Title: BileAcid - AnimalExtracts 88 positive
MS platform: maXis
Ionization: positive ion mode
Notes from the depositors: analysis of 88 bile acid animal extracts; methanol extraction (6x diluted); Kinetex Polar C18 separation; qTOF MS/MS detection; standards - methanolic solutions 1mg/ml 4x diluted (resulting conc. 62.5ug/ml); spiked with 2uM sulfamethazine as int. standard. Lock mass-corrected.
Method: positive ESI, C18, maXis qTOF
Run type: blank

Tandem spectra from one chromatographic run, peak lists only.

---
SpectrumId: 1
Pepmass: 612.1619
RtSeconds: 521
peak_mz: [207.0308,223.0636,224.0659,225.0432,226.0450,227.0220,227.0402,239.0939,267.0021,281.0514,283.0279,285.0108,286.0073,297.0847,298.0877,299.0615,300.0614,301.0618,303.0223,304.0181,305.0196,355.0692,356.0706,357.0661,371.1047,373.0815,374.0820,609.3401]
rel: [3,72,16,50,9,8,5,3,4,12,3,14,4,9,3,100,31,11,6,2,2,58,26,11,4,7,2,3]

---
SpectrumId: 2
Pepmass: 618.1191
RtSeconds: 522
peak_mz: [223.0625,224.0633,225.0443,225.0618,226.0441,227.0392,289.9443,291.9363,299.0619,300.0620,301.0613,302.0615,303.0576,331.9538,351.9606,353.9565,357.0679,358.0704,393.9707,395.9692,413.9764,415.9727,455.9868,475.9940,477.9899,540.0063,558.0186,618.1192]
rel: [4,3,3,3,2,3,3,3,3,4,7,4,2,4,3,2,3,4,8,2,7,4,9,10,18,52,18,100]

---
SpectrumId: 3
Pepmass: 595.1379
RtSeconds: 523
peak_mz: [167.0555,207.0336,223.0632,224.0629,225.0425,226.0432,227.0410,239.0939,266.9993,281.0517,282.0488,283.0279,285.0083,286.0089,287.0082,299.0619,300.0613,301.0613,303.0194,310.3111,311.3174,355.0700,356.0705,357.0687,373.0810]
rel: [6,3,36,6,58,7,7,7,7,11,3,6,24,6,4,100,25,14,8,5,2,37,15,8,4]

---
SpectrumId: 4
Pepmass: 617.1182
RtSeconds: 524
peak_mz: [223.0613,224.0639,225.0430,299.0591,300.0575,301.0581,335.2757,393.9800,455.9911,475.9884,477.9878,540.0005,558.0109,558.0549,615.5004,617.1173]
rel: [13,18,10,9,8,9,10,11,22,10,20,55,14,11,11,100]

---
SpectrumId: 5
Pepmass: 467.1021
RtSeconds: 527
peak_mz: [97.1036,169.0487,173.1329,184.0825,212.2353,226.0483,242.2001,284.2699,361.0290,363.0208,465.2458,467.1013]
rel: [4,3,3,3,13,3,3,3,7,3,3,100]

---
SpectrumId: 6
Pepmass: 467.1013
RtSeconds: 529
peak_mz: [96.0832,167.0587,169.0499,175.0932,225.0416,228.0420,283.2759,299.0677,301.0502,333.3153,361.0236,464.4514,467.1023]
rel: [1,2,1,1,2,1,2,1,1,1,3,1,100]

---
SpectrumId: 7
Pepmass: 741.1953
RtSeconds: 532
peak_mz: [147.0657,149.0451,167.0554,168.0561,221.0844,225.0430,226.0433,239.0951,240.0965,281.0514,285.0108,299.0618,300.0626,301.0600,341.0182,344.9766,345.9773,355.0698,356.0706,359.0287,360.0293,361.0264,415.0368,416.0371,417.0346,429.0890,430.0895,503.1075]
rel: [4,12,35,4,6,21,4,31,6,15,9,100,25,13,8,15,4,17,5,53,16,10,24,8,6,9,4,4]

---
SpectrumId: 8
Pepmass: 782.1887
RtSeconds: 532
peak_mz: [167.0555,184.0739,223.0636,224.0648,225.0534,285.0089,286.0107,287.0078,299.0623,300.0624,301.0597,355.0699,356.0702,357.0683,358.0677,359.0292,359.0646,360.0287,361.0255,362.0268,371.1017,372.1017,373.0981,374.0971,430.0919,431.0877,432.0865,782.1882]
rel: [2,2,4,2,2,2,1,2,5,4,5,7,7,10,5,3,2,3,5,2,3,2,3,2,2,3,1,100]

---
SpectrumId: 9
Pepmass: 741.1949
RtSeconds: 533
peak_mz: [147.0655,149.0450,167.0555,168.0565,221.0842,225.0431,226.0434,239.0953,240.0962,241.0927,281.0516,282.0518,285.0099,299.0618,300.0623,301.0596,341.0191,344.9761,345.9778,355.0695,356.0713,359.0285,360.0289,361.0262,415.0366,416.0374,417.0350,429.0889]
rel: [4,13,42,5,5,23,4,32,6,3,14,3,10,100,26,13,8,17,4,15,4,53,16,9,19,7,5,7]

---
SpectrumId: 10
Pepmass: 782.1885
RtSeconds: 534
peak_mz: [167.0542,184.0732,223.0633,224.0647,225.0572,285.0100,286.0094,287.0075,299.0617,300.0620,301.0594,302.0615,355.0708,356.0702,357.0674,358.0679,359.0286,359.0623,360.0302,361.0270,362.0272,372.0988,373.0965,374.0959,375.0828,431.0853,432.0856,782.1874]
rel: [2,5,6,3,4,4,3,4,10,6,9,3,11,10,16,6,6,3,4,8,4,3,4,2,2,4,2,100]

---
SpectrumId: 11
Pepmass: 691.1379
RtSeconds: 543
peak_mz: [223.0641,224.0638,225.0445,225.0592,226.0463,227.0395,285.0107,287.0059,297.0806,298.0851,299.0620,300.0624,301.0612,302.0592,355.0721,356.0690,357.0684,358.0689,359.0303,359.0633,360.0285,361.0274,371.0996,372.1013,373.0968,430.0865,431.0872,691.1370]
rel: [8,3,4,5,2,3,2,1,1,1,9,5,7,2,6,5,7,2,2,1,1,2,1,1,2,1,2,100]

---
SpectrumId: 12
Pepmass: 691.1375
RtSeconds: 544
peak_mz: [223.0630,224.0655,225.0494,226.0438,227.0416,285.0093,286.0125,287.0093,297.0821,299.0628,300.0622,301.0593,302.0598,305.0152,355.0692,356.0692,357.0674,358.0682,359.0276,359.0671,361.0291,362.0266,371.1097,373.0958,375.0820,429.0927,431.0904,691.1371]
rel: [10,5,5,3,3,3,2,3,1,12,6,10,2,1,6,6,10,4,2,1,3,1,1,2,1,1,2,100]
